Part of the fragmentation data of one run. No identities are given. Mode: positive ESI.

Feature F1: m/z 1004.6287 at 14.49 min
86.097|16%;125.000|9%;184.073|100%;810.600|31%;811.603|6%

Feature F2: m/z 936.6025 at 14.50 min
86.097|16%;125.000|9%;184.073|100%;742.574|26%;743.577|4%

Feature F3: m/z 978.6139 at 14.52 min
86.097|14%;125.000|9%;184.073|100%;784.585|27%;785.586|5%

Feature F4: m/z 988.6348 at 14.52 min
86.097|18%;125.000|10%;184.073|100%;794.605|27%;795.608|5%

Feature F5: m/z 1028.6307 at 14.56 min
86.097|19%;125.000|11%;184.073|100%;834.600|32%;835.603|7%

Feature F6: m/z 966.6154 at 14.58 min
86.097|15%;125.000|9%;184.073|100%;772.584|28%;773.587|4%

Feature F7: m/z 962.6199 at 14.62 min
86.097|17%;125.000|10%;184.073|100%;768.589|28%;769.594|6%

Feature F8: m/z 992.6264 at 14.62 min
86.097|17%;125.000|10%;184.073|100%;798.600|28%;799.603|4%

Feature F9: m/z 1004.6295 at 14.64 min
86.097|15%;125.000|10%;184.073|100%;810.600|30%;811.603|6%

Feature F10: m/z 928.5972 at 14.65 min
86.097|15%;125.000|9%;184.073|100%;734.569|22%;735.572|4%

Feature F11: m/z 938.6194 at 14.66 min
86.097|15%;125.000|8%;184.073|100%;744.589|26%;745.594|5%

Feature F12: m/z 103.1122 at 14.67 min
53.003|28%;58.066|7%;59.050|9%;60.045|16%;60.053|10%;61.029|100%;74.097|13%;92.022|14%

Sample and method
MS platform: Q-Exactive MS
Study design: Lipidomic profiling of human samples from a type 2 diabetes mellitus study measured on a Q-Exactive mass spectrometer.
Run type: pooled QC
Project: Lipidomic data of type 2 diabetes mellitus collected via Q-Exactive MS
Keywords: metabolomics
Accession: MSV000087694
